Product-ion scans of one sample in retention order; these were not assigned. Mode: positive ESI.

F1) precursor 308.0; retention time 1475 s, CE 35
307.6 [100]
289.8 [1]
290.7 [1]
272.0 [1]
279.8 [1]
289.2 [1]
298.8 [1]
248.9 [1]
272.8 [1]
298.2 [1]
262.7 [1]
239.7 [1]
247.8 [1]
280.8 [1]
178.0 [1]
235.9 [1]
271.1 [1]
266.8 [1]
231.8 [1]
264.1 [1]
246.8 [1]

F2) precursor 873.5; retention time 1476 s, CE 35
579.0 [100]
416.9 [16]
710.9 [8]
741.0 [2]
710.2 [2]

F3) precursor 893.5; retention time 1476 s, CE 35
760.7 [100]
730.7 [82]
598.9 [28]
580.9 [17]
712.7 [15]
874.8 [13]
418.9 [11]
562.9 [8]
436.9 [7]
742.9 [6]
580.3 [6]
400.8 [4]
598.3 [4]
874.0 [3]
742.3 [3]
730.0 [2]
383.0 [2]
568.5 [2]

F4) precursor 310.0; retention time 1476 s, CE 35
309.6 [100]
267.8 [1]
291.7 [1]
292.7 [1]
274.7 [1]
182.8 [1]
273.7 [1]
268.7 [1]
300.8 [1]
232.0 [1]
251.0 [1]
265.0 [1]
197.9 [1]

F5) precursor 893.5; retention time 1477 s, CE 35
760.7 [100]
730.8 [80]
598.9 [33]
580.8 [21]
874.7 [15]
712.9 [14]
562.9 [11]
419.0 [10]
742.5 [9]
436.8 [6]
598.2 [5]
401.0 [5]
568.8 [4]
712.2 [3]
873.9 [3]
550.8 [3]
580.1 [2]

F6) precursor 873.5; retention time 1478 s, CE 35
579.0 [100]
416.9 [19]
711.0 [9]
741.0 [4]

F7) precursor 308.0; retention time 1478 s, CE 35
307.6 [100]
290.4 [1]
266.8 [1]
299.0 [1]
287.0 [1]
251.9 [1]
254.9 [1]
261.8 [1]
182.0 [1]
236.8 [1]
280.8 [1]

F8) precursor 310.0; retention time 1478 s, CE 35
309.7 [100]

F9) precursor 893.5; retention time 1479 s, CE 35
760.7 [100]
730.9 [80]
598.8 [32]
580.9 [24]
874.6 [20]
712.9 [16]
418.9 [13]
730.3 [12]
562.9 [10]
436.8 [5]
742.4 [5]
743.0 [5]
550.7 [4]
568.8 [4]
400.9 [4]
712.2 [3]
272.9 [2]

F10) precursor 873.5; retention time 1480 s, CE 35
579.0 [100]
417.0 [19]
711.0 [8]
741.1 [4]
710.1 [3]
273.0 [3]
434.9 [2]

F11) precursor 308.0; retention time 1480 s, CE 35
307.6 [100]
289.7 [1]
265.7 [1]
272.0 [1]
290.9 [1]
264.9 [1]
279.8 [1]
225.9 [1]
153.8 [1]
233.8 [1]
108.9 [1]
207.0 [1]
219.0 [1]
254.8 [1]
248.8 [1]
188.2 [1]
273.0 [1]

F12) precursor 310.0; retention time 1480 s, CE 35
309.6 [100]
263.8 [1]
293.3 [1]
251.9 [1]
264.9 [1]
250.9 [1]
301.0 [1]
249.7 [1]
239.8 [1]
297.3 [1]
281.9 [1]
212.0 [1]
183.8 [1]

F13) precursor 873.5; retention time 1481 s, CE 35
579.0 [100]
417.0 [22]
711.1 [8]
741.0 [4]
272.8 [3]
434.9 [3]

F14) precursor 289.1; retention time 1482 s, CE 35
288.7 [100]
270.8 [1]

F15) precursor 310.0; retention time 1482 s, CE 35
267.7 [100]
292.7 [37]
301.0 [36]
263.8 [31]
250.0 [11]
251.8 [10]
179.8 [8]
282.0 [5]
137.9 [5]
214.2 [5]
222.9 [5]
176.0 [4]

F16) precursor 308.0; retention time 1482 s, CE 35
307.6 [100]
289.8 [1]
265.8 [1]
290.8 [1]
266.8 [1]
299.0 [1]
270.7 [1]
279.8 [1]
216.0 [1]
249.9 [1]
244.8 [1]
273.1 [1]
280.8 [1]
230.9 [1]
225.9 [1]
300.0 [1]
295.8 [1]
260.7 [1]

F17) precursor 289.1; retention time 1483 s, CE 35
288.7 [100]

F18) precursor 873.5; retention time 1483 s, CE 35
579.1 [100]
417.0 [20]
710.9 [13]
578.5 [11]
740.8 [6]
434.9 [4]
272.9 [4]
399.0 [3]
837.0 [2]

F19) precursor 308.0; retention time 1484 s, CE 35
307.6 [100]
290.7 [1]
266.7 [1]
272.9 [1]
248.9 [1]
249.9 [1]
262.8 [1]
195.9 [1]
271.9 [1]
234.1 [1]
243.7 [1]
259.8 [1]
178.8 [1]
281.9 [1]

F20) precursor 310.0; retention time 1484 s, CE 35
309.6 [100]
291.8 [1]
267.7 [1]
263.8 [1]
281.8 [1]
158.2 [1]
268.9 [1]
274.9 [1]
274.0 [1]
250.8 [1]
299.7 [1]
246.0 [1]
126.9 [1]
179.8 [1]

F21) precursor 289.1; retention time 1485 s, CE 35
288.7 [100]

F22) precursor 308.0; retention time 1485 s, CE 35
307.6 [100]
289.8 [1]
266.8 [1]
248.7 [1]
182.2 [1]
243.9 [1]
262.8 [1]
280.0 [1]
244.8 [1]
114.0 [1]
281.0 [1]

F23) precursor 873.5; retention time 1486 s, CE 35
579.0 [100]
416.9 [20]
711.1 [8]
741.0 [6]
272.9 [5]
435.1 [4]
710.4 [3]
399.0 [2]

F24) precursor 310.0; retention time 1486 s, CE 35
291.8 [100]
281.9 [13]
274.1 [8]
264.7 [7]
251.9 [6]
295.8 [6]
222.8 [6]
250.2 [3]
250.8 [3]
280.1 [2]

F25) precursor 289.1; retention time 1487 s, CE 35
288.7 [100]
270.8 [1]

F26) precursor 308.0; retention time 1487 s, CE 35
307.6 [100]
289.8 [1]
290.8 [1]
272.3 [1]
218.9 [1]
261.7 [1]
276.7 [1]
266.8 [1]
248.9 [1]
281.0 [1]
101.0 [1]
262.7 [1]
271.1 [1]
232.2 [1]
272.9 [1]

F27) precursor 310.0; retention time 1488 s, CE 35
309.6 [100]
291.8 [1]
292.7 [1]
263.7 [1]
281.9 [1]
274.9 [1]
265.8 [1]
221.8 [1]
181.8 [1]
294.8 [1]
137.0 [1]

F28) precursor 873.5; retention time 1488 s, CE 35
579.0 [100]
417.0 [19]
710.9 [14]
740.9 [6]
272.9 [3]
434.9 [3]

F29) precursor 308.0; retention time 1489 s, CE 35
290.7 [100]
279.7 [26]
272.8 [14]
248.7 [12]
272.1 [10]
124.9 [6]
262.0 [4]
247.7 [3]
126.8 [3]
260.9 [3]

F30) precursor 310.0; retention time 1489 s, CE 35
309.7 [100]
300.7 [1]
289.3 [1]
151.0 [1]
224.9 [1]
175.9 [1]
252.0 [1]
197.9 [1]
274.1 [1]
122.9 [1]
174.9 [1]
261.7 [1]

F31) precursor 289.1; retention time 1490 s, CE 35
288.7 [100]
270.8 [1]

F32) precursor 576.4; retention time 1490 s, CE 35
576.1 [100]

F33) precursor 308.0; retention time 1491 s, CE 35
307.6 [100]
289.7 [1]
272.8 [1]
298.7 [1]
266.8 [1]
248.9 [1]
272.0 [1]
249.9 [1]
173.0 [1]
277.8 [1]
279.9 [1]
233.8 [1]
178.8 [1]
170.2 [1]
114.9 [1]
187.9 [1]
123.9 [1]
281.9 [1]
193.9 [1]
133.9 [1]
306.0 [1]

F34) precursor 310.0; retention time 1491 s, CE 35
309.6 [100]
291.8 [1]
292.8 [1]
263.8 [1]
268.7 [1]
252.0 [1]
300.9 [1]
275.1 [1]
240.9 [1]
279.8 [1]
300.0 [1]
280.8 [1]
274.3 [1]

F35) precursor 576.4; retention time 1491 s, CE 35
576.1 [100]
558.9 [1]

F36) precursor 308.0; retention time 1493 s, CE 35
289.8 [100]
290.7 [68]
272.1 [46]
248.8 [33]
273.0 [20]
269.7 [17]
262.1 [12]
169.0 [10]
207.8 [9]
262.8 [8]
298.8 [7]
285.7 [7]
189.9 [6]
136.9 [6]
181.1 [6]
276.7 [5]
250.0 [5]
248.0 [4]
97.0 [3]

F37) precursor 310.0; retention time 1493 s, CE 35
309.6 [100]
291.7 [1]
267.7 [1]
281.7 [1]
292.7 [1]
249.3 [1]
274.8 [1]
250.9 [1]
253.9 [1]
236.0 [1]
265.8 [1]
174.9 [1]
227.8 [1]
251.8 [1]
203.0 [1]

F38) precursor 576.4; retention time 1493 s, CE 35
576.1 [100]
559.0 [1]

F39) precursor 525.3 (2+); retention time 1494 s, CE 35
576.0 [100]
456.4 [25]
294.6 [13]
414.0 [12]
515.8 [8]
434.8 [7]
577.1 [6]
324.6 [5]
450.0 [4]
455.7 [3]
506.9 [3]
369.0 [3]

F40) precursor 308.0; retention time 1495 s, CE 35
307.6 [100]
265.8 [1]
289.7 [1]
272.8 [1]
248.8 [1]
226.8 [1]
168.9 [1]
272.2 [1]
279.9 [1]
254.0 [1]
287.7 [1]
233.8 [1]
197.9 [1]
250.0 [1]
251.8 [1]
229.8 [1]
162.2 [1]
151.9 [1]

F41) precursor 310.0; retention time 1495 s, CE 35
291.8 [100]
263.7 [35]
291.1 [32]
298.1 [19]
300.9 [19]
268.7 [19]
169.8 [11]
249.8 [11]
282.1 [9]
274.9 [9]
263.0 [7]
274.1 [7]
255.7 [6]
251.8 [6]
286.3 [5]
205.9 [5]
251.1 [5]
293.3 [4]
265.9 [4]
294.9 [3]
122.9 [2]
168.1 [2]

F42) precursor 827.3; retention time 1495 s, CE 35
302.7 [100]
464.8 [18]
680.7 [13]
448.6 [9]
664.6 [8]
610.6 [6]
362.5 [4]
344.9 [4]
827.2 [4]
518.8 [4]
808.9 [3]
817.8 [3]
680.1 [3]

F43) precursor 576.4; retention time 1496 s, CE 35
576.1 [100]
415.1 [1]
558.9 [1]
557.8 [1]
519.0 [1]
413.9 [1]
396.1 [1]
397.1 [1]

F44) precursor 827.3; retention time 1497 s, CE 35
302.7 [100]
464.8 [17]
680.7 [16]
448.5 [9]
664.6 [7]
610.5 [6]
827.3 [6]
344.9 [5]
518.8 [4]
808.6 [4]
362.7 [4]
818.4 [3]
464.2 [3]
817.4 [3]

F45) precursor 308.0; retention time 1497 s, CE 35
307.6 [100]
289.8 [1]
265.7 [1]
216.0 [1]
248.8 [1]
292.8 [1]
261.7 [1]
219.8 [1]
140.9 [1]
304.9 [1]
291.3 [1]
156.9 [1]
279.8 [1]
282.3 [1]
182.9 [1]

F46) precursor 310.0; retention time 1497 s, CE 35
309.6 [100]
291.3 [1]
292.0 [1]
281.7 [1]
292.9 [1]
274.9 [1]
263.7 [1]
252.0 [1]
152.1 [1]
121.9 [1]
264.9 [1]
265.8 [1]
170.8 [1]
262.3 [1]
267.0 [1]
283.8 [1]
195.8 [1]
113.9 [1]
234.0 [1]
165.9 [1]

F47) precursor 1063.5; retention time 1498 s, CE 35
576.9 [100]
415.0 [73]
900.6 [40]
739.0 [38]
738.4 [9]
486.4 [5]
397.2 [5]
882.7 [4]
703.0 [4]
1044.8 [3]
884.5 [3]
1063.4 [3]
558.9 [3]
324.9 [3]

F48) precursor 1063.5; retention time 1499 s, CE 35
576.9 [100]
414.9 [69]
738.8 [49]
900.9 [38]
576.3 [10]
900.2 [8]
1044.7 [5]
397.0 [5]
486.3 [5]
324.5 [4]
882.8 [4]
720.9 [3]
885.0 [3]

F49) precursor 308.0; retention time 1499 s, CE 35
307.6 [100]
289.7 [1]
279.7 [1]
290.9 [1]
272.0 [1]
272.7 [1]
235.0 [1]
184.2 [1]
122.9 [1]
194.8 [1]
278.1 [1]
123.9 [1]
254.0 [1]
269.7 [1]
124.9 [1]
248.0 [1]
180.8 [1]
209.8 [1]
159.9 [1]

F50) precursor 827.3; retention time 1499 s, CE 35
302.7 [100]
464.6 [20]
680.8 [15]
448.8 [8]
610.6 [6]
664.8 [6]
344.9 [5]
827.2 [5]
817.6 [5]
362.5 [4]
518.7 [3]
808.5 [3]
664.0 [3]
818.3 [3]

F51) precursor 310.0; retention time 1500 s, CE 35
309.7 [100]

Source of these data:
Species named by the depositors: Solanum lycopersicum
MS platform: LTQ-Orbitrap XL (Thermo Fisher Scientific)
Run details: organism: Solanum lycopersicum; cultivar: Micro-Tom; dev stage: stage 4 fruit; ecotype: Micro-Tom; tissue: fruit
Data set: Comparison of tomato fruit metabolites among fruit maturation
